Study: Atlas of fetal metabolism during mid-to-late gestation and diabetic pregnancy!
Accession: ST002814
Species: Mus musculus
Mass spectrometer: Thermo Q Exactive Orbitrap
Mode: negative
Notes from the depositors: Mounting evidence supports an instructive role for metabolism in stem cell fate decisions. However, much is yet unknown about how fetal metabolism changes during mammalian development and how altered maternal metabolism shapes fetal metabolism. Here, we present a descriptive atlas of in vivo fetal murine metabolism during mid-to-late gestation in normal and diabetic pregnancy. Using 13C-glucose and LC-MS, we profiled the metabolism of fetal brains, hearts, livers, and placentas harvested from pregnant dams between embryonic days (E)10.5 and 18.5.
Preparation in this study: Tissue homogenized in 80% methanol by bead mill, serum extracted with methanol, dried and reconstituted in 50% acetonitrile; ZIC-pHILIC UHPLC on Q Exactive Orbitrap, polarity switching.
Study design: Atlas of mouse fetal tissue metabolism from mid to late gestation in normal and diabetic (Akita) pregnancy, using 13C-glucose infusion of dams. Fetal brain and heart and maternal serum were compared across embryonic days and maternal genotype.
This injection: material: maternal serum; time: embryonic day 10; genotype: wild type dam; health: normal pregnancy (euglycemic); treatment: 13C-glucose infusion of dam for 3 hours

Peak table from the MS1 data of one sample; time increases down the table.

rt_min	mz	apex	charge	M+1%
14.02	184.9891	2.6e4	-	-
14.02	135.9434	2.1e4	-	-
14.02	325.1827	2.0e4	-	-
14.02	460.7971	1.9e4	-	-
14.02	378.7943	1.8e4	-	-
14.02	540.7990	1.7e4	-	-
14.02	360.8250	1.7e4	-	-
14.02	573.9065	1.6e4	-	-
14.02	182.9987	1.4e4	-	-
14.02	529.9428	1.4e4	-	-
14.09	182.9345	1.1e5	-	-
14.09	184.9311	3.7e4	-	-
14.09	196.9274	3.1e4	-	-
14.09	94.9690	2.3e4	-	-
14.09	411.0880	1.8e4	-	-
14.14	343.0619	1.8e4	-	-
14.14	95.0035	1.8e4	-	-
14.14	484.8773	1.7e4	-	-
14.20	478.7886	1.5e4	-	-
14.26	194.9386	4.4e4	-	-
14.26	182.9961	3.7e4	-	-
14.26	182.9437	2.9e4	-	-
14.26	182.9264	1.4e4	-	-
14.32	250.0355	9.6e4	-	-
14.32	182.8978	7.9e4	-	-
14.32	183.0300	6.6e4	-	-
14.32	182.9787	2.4e4	-	-
14.32	408.8886	2.3e4	-	-
14.38	307.9937	1.5e4	-	-
14.38	209.0891	1.3e4	-	-
14.44	388.8901	1.6e4	-	-
14.44	276.9427	1.4e4	-	-
14.56	235.9522	3.1e4	-	-
14.56	496.8345	1.5e4	-	-
14.61	172.9564	5.5e5	-	-
14.61	158.9424	8.2e4	-	-
14.61	236.9202	2.1e4	-	-
14.61	214.9382	1.9e4	-	-
14.67	168.0485	4.8e4	-	-
14.67	416.8308	2.4e4	-	-
14.67	174.9163	1.9e4	-	-
14.73	94.9914	4.1e5	-	-
14.73	183.0268	8.1e4	-	-
14.73	430.8715	2.5e4	-	-
14.73	258.9022	1.4e4	-	-
14.79	329.9229	4.3e4	-	-
14.79	352.8943	2.4e4	-	-
14.79	95.0030	1.9e4	-	-
14.79	234.9248	1.4e4	-	-
14.85	315.8839	2.9e4	-	-
14.85	156.9534	2.2e4	-	-
14.85	114.9500	2.0e4	-	-
14.85	240.8886	1.7e4	-	-
14.85	525.9705	1.4e4	-	-
14.91	182.8979	8.4e4	-	-
14.91	182.9869	7.3e4	-	-
14.91	312.9023	2.1e4	-	-
14.91	393.8607	1.7e4	-	-
14.91	372.9131	1.6e4	-	-
14.97	94.9684	2.1e4	-	-
14.97	232.9357	1.7e4	-	-
15.03	406.9005	1.5e5	-	-
15.03	206.0453	1.1e5	-	-
15.03	154.9457	7.6e4	-	-
15.03	174.9531	4.3e4	-	-
15.03	182.9796	2.8e4	-	-
15.03	330.8582	2.0e4	-	-
15.03	198.9480	1.8e4	-	-
15.03	430.8168	1.4e4	-	-
15.08	370.8504	2.2e4	-	-
15.08	266.0094	1.4e4	-	-
15.15	250.9465	3.5e5	-	-
15.15	328.9235	2.9e5	-	-
15.15	172.9687	2.6e5	-	-
15.15	276.9247	1.7e4	-	-
15.20	330.9204	2.8e4	-	-
15.20	330.9119	1.7e4	-	-
15.20	215.0459	1.5e4	-	-
15.26	392.8615	7.4e4	-	-
15.26	414.8432	6.5e4	-	-
15.26	251.9460	3.6e4	-	-
15.26	407.9000	3.4e4	-	-
15.26	234.9311	1.9e4	-	-
15.26	256.9146	1.7e4	-	-
15.26	316.8810	1.5e4	-	-
15.26	456.8247	1.4e4	-	-
15.32	254.9179	2.2e5	-	-
15.32	173.9560	7.8e4	-	-
15.32	182.9867	7.4e4	-	-
15.32	232.9234	6.6e4	-	-
15.32	154.9581	6.2e4	-	-
15.32	252.9433	2.4e4	-	-
15.32	255.9174	2.3e4	-	-
15.32	94.9689	2.1e4	-	-
15.32	292.9150	1.5e4	-	-
15.38	314.8846	1.8e5	-	-
15.38	170.9953	6.1e4	-	-
15.38	498.8248	2.8e4	1	26
15.38	270.8920	2.2e4	-	-
15.38	354.9022	2.1e4	-	-
15.38	232.9482	1.6e4	-	-
15.44	94.9914	5.0e5	-	-
15.44	332.8947	7.8e4	1	17
15.44	154.9706	2.6e4	-	-
15.44	173.9685	1.6e4	-	-
15.55	354.8768	1.2e5	1	18
15.55	436.8246	2.9e4	-	-
15.55	182.9830	1.9e4	-	-
15.61	336.8665	6.8e4	-	-
15.61	316.0434	1.8e4	-	-
15.61	415.8429	1.6e4	-	-
15.67	182.9870	7.8e4	-	-
15.67	520.8067	4.1e4	1	25
15.67	536.7809	1.8e4	-	-
15.73	184.9850	2.8e4	-	-
15.73	254.9301	1.7e4	-	-
15.73	156.9504	1.6e4	-	-
15.78	386.8452	1.8e4	-	-
15.78	542.7880	1.7e4	-	-
15.84	182.9426	2.5e4	-	-
15.84	392.8329	1.8e4	-	-
15.84	194.9629	1.4e4	-	-
15.90	194.9508	1.4e5	-	-
15.90	224.9144	9.3e4	-	-
15.90	294.9101	6.0e4	-	-
15.90	276.9001	3.6e4	-	-
15.90	176.9403	2.1e4	-	-
15.90	220.8857	1.5e4	-	-
15.96	376.8587	8.3e4	1	19
15.96	290.0280	5.3e4	-	-
15.96	442.8295	3.2e4	-	-
15.96	290.8867	2.2e4	-	-
15.96	356.8651	1.6e4	-	-
15.96	373.8512	1.6e4	-	-
15.96	253.0793	1.3e4	-	-
16.01	94.9914	5.1e5	-	-
16.01	204.9118	2.4e5	-	-
16.01	312.0098	7.7e4	-	-
16.01	182.9301	7.6e4	-	-
16.01	460.8404	4.2e4	-	-
16.01	272.0176	3.7e4	-	-
16.01	420.8503	2.0e4	-	-
16.01	280.8811	1.8e4	-	-
16.01	312.8823	1.7e4	-	-
16.01	326.8500	1.6e4	-	-
16.08	234.9435	5.7e4	-	-
16.08	342.8713	3.6e4	-	-
16.08	323.8726	3.5e4	2	28
16.08	320.8893	2.4e4	-	-
16.08	95.0035	2.1e4	-	-
16.08	382.8635	2.1e4	-	-
16.08	385.8598	2.0e4	-	-
16.08	437.8231	1.7e4	-	-
16.08	526.8133	1.6e4	-	-
16.08	394.8579	1.3e4	-	-
16.13	244.9045	1.9e5	-	-
16.13	310.8763	1.7e5	-	-
16.13	264.9072	7.4e4	-	-
16.13	377.9811	5.5e4	-	-
16.13	300.9153	4.5e4	-	-
16.13	482.8217	4.4e4	-	-
16.13	426.8537	3.7e4	-	-
16.13	316.8917	3.6e4	-	-
16.13	288.8944	3.1e4	-	-
16.13	260.9221	2.9e4	-	-
16.13	365.8632	2.6e4	-	-
16.13	396.8500	2.4e4	-	-
16.13	184.9528	2.1e4	-	-
16.13	206.9098	1.6e4	-	-
16.13	426.8330	1.6e4	-	-
16.13	304.8996	1.4e4	-	-
16.19	350.8685	1.4e5	-	-
16.19	388.8628	6.3e4	-	-
16.19	370.8707	6.1e4	-	-
16.19	421.8482	5.8e4	-	-
16.19	368.8660	5.4e4	-	-
16.19	448.8348	5.3e4	-	-
16.19	335.8806	5.1e4	-	-
16.19	330.8788	4.4e4	-	-
16.19	434.8536	3.3e4	-	-
16.19	454.8360	2.4e4	-	-
16.19	348.8709	2.2e4	-	-
16.19	483.9446	2.1e4	-	-
16.19	486.8198	1.7e4	-	-
16.19	611.9523	1.7e4	-	-
16.19	532.8169	1.5e4	-	-
16.25	120.9706	1.9e5	-	-
16.25	408.8531	9.1e4	-	-
16.25	373.8831	9.0e4	-	-
16.25	417.8597	7.5e4	-	-
16.25	384.8741	5.5e4	-	-
16.25	478.8552	4.9e4	-	-
16.25	436.8424	4.5e4	-	-
16.25	320.9013	4.4e4	-	-
16.25	522.8036	4.2e4	-	-
16.25	628.7670	3.8e4	-	-
16.25	160.9477	3.7e4	-	-
16.25	500.8220	2.6e4	-	-
16.25	534.8110	2.3e4	-	-
16.25	470.8422	2.1e4	-	-
16.25	210.0790	1.9e4	-	-
16.30	101.0591	3.7e5	-	-
16.30	182.9896	9.5e4	-	-
16.30	182.9378	7.5e4	-	-
16.30	366.8838	7.4e4	-	-
16.30	399.8690	6.6e4	-	-
16.30	558.8138	6.1e4	-	-
16.30	419.8645	5.5e4	-	-
16.30	101.9792	4.4e4	-	-
16.30	588.7897	2.9e4	-	-
16.30	640.7753	2.7e4	-	-
16.30	406.8682	2.7e4	-	-
16.36	686.7731	5.5e4	-	-
16.36	485.8359	4.0e4	-	-
16.36	664.7773	3.2e4	-	-
16.36	249.1483	2.0e4	-	-
16.42	101.0104	3.2e5	-	-
16.42	789.4002	1.4e5	-	-
16.42	182.8955	1.1e5	-	-
16.42	183.0279	1.0e5	-	-
16.42	160.9631	7.4e4	-	-
16.42	170.1170	6.7e4	-	-
16.47	100.9564	3.8e5	-	-
16.47	82.9727	2.7e5	-	-
16.47	754.0779	1.7e5	-	-
16.47	134.9838	1.5e5	-	-
16.47	767.4101	1.4e5	-	-
16.47	292.9072	6.3e4	-	-
16.47	178.9736	5.6e4	-	-
16.53	188.9641	5.7e5	-	-
16.53	123.0016	5.2e5	-	-
16.53	200.9558	2.7e5	-	-
16.53	166.9778	2.3e5	-	-
16.53	140.9936	1.6e5	-	-
16.53	162.9797	1.5e5	-	-
16.53	122.9548	1.5e5	-	-
16.53	184.9920	1.5e5	-	-
16.59	100.9951	5.1e5	-	-
16.59	188.9200	3.1e5	-	-
16.59	100.9791	1.8e5	-	-
16.59	206.9792	1.3e5	-	-
16.59	166.9417	1.2e5	-	-
16.59	873.3755	1.0e5	-	-
16.59	855.7204	8.2e4	-	-
16.59	199.9547	7.5e4	-	-
16.64	228.8409	5.1e5	-	-
16.64	100.9576	4.5e5	-	-
16.64	101.0113	4.5e5	-	-
16.64	228.9560	4.4e5	-	-
16.64	204.9690	3.7e5	-	-
16.64	771.7393	3.4e5	-	-
16.64	122.9565	3.3e5	-	-
16.64	182.9873	2.8e5	-	-
16.64	140.9579	2.7e5	-	-
16.64	188.9556	2.4e5	-	-
16.64	844.7173	2.3e5	-	-
16.64	167.0126	2.2e5	-	-
16.64	266.9278	2.1e5	-	-
16.64	228.8848	1.9e5	-	-
16.64	100.9762	1.7e5	-	-
16.64	206.9829	1.7e5	-	-
16.64	760.7489	1.6e5	-	-
16.64	897.6999	1.5e5	-	-
16.64	228.9499	1.5e5	-	-
16.64	372.8910	1.3e5	-	-
16.64	332.8993	1.2e5	-	-
16.64	438.8630	1.2e5	-	-
16.64	866.7114	1.1e5	-	-
16.64	719.0924	7.4e4	-	-
16.64	162.9726	6.4e4	-	-
16.69	147.9610	5.0e5	-	-
16.69	738.7526	4.9e5	-	-
16.69	526.8243	4.9e5	-	-
16.69	908.7024	4.7e5	-	-
16.69	303.9077	4.2e5	-	-
16.69	601.8028	4.0e5	-	-
16.69	166.9324	3.9e5	-	-
16.69	802.7382	3.8e5	-	-
16.69	270.9412	3.4e5	-	-
16.69	383.8868	3.3e5	-	-
16.69	462.8658	3.3e5	-	-
16.69	205.9643	3.2e5	-	-
16.69	449.8585	3.1e5	-	-
16.69	707.7650	2.9e5	-	-
16.69	164.9764	2.7e5	-	-
16.69	122.9465	2.6e5	-	-
16.69	270.9776	2.6e5	-	-
16.69	310.9334	2.5e5	-	-
16.69	560.3131	2.4e5	2	59
16.69	643.7940	2.4e5	-	-
16.69	613.2948	2.4e5	-	-
16.69	166.9808	2.3e5	-	-
16.69	376.9045	2.3e5	-	-
16.69	166.9484	2.3e5	-	-
16.69	580.3092	2.1e5	-	-
16.69	180.9591	1.9e5	-	-
16.69	621.8111	1.9e5	-	-
16.69	183.0234	1.9e5	-	-
16.69	683.4357	1.9e5	-	-
16.69	666.2770	1.8e5	-	-
16.69	489.8504	1.8e5	-	-
16.69	202.9510	1.8e5	-	-
16.69	91.6373	1.8e5	-	-
16.69	864.7131	1.8e5	-	-
16.69	144.9550	1.7e5	-	-
16.69	749.7575	1.7e5	-	-
16.69	141.0206	1.7e5	-	-
16.69	537.8296	1.7e5	-	-
16.69	674.7928	1.7e5	-	-
16.69	140.9959	1.5e5	-	-
16.69	686.2730	1.5e5	-	-
16.69	296.9177	1.5e5	-	-
16.69	73.7256	1.5e5	-	-
16.69	168.9713	1.5e5	-	-
16.69	100.2170	1.4e5	-	-
16.69	362.8895	1.4e5	-	-
16.69	165.0129	1.4e5	-	-
16.69	144.9920	1.1e5	-	-
16.69	109.9842	1.0e5	-	-
16.69	290.9311	9.9e4	-	-
16.69	772.2415	9.9e4	-	-
16.69	166.9262	7.1e4	-	-
16.75	188.9449	5.4e5	-	-
16.75	294.9195	4.6e5	-	-
16.75	100.9878	4.3e5	-	-
16.75	673.7621	4.0e5	-	-
16.75	587.7943	3.9e5	-	-
16.75	399.8817	3.8e5	-	-
16.75	294.9155	3.5e5	-	-
16.75	334.9159	3.5e5	-	-
16.75	256.9256	3.4e5	-	-
16.75	81.9894	3.1e5	-	-
16.75	123.9998	2.8e5	-	-
16.75	190.9534	2.6e5	-	-
16.75	746.7418	2.5e5	-	-
16.75	250.9386	2.5e5	-	-
16.75	334.7302	2.3e5	-	-
16.75	400.6501	2.2e5	-	-
16.75	758.7491	2.2e5	-	-
16.75	271.9367	2.1e5	-	-
16.75	228.9776	2.1e5	-	-
16.75	696.7739	2.0e5	-	-
16.75	465.8530	1.8e5	-	-
16.75	139.9923	1.8e5	-	-
16.75	206.8692	1.7e5	-	-
16.75	84.9890	1.7e5	-	-
16.75	207.0271	1.7e5	-	-
16.75	334.9211	1.7e5	-	-
16.75	416.8970	1.7e5	-	-
16.75	131.9661	1.6e5	-	-
16.75	185.0326	1.6e5	-	-
16.75	150.9608	1.6e5	-	-
16.75	100.9693	1.5e5	-	-
16.75	315.4001	1.5e5	-	-
16.75	100.9706	1.5e5	-	-
16.75	184.9749	1.5e5	-	-
16.75	143.0308	1.4e5	-	-
16.75	99.0046	1.2e5	-	-
16.75	420.8623	1.2e5	-	-
16.75	205.0053	1.2e5	-	-
16.75	402.8824	1.2e5	-	-
16.75	83.7238	1.1e5	-	-
16.75	114.9997	1.1e5	-	-
16.75	248.9957	9.9e4	-	-
16.75	294.9344	8.4e4	-	-
16.80	567.7986	5.7e5	-	-
16.80	100.9566	4.9e5	-	-
16.80	946.6585	4.5e5	-	-
16.80	101.0104	4.4e5	-	-
16.80	620.7806	4.3e5	-	-
16.80	640.7756	2.9e5	-	-
16.80	294.7664	2.8e5	-	-
16.80	188.9262	2.8e5	-	-
16.80	668.7600	2.5e5	-	-
16.80	166.8978	2.4e5	-	-
16.80	122.9599	2.3e5	-	-
16.80	189.0092	2.2e5	-	-
16.80	134.9713	2.2e5	-	-
16.80	122.9489	2.1e5	-	-
16.80	140.9314	2.0e5	-	-
16.80	162.9026	1.9e5	-	-
16.80	100.9976	1.7e5	-	-
16.80	184.8985	1.7e5	-	-
16.80	163.9924	1.6e5	-	-
16.80	321.9131	1.3e5	-	-
16.80	100.9902	1.2e5	-	-
16.80	144.9272	1.1e5	-	-
16.80	182.8969	1.0e5	-	-
16.85	456.8565	5.6e5	-	-
16.85	359.8684	3.9e5	-	-
16.85	204.8326	1.8e5	-	-
16.85	630.7672	1.7e5	-	-
16.85	399.8609	1.5e5	-	-
16.91	266.9125	5.0e5	-	-
16.91	253.9049	4.7e5	-	-
16.91	290.8920	2.8e5	-	-
16.91	146.9849	1.4e5	-	-
16.91	182.9970	1.4e5	-	-
16.91	224.9204	1.2e5	-	-
16.91	138.8955	1.2e5	-	-
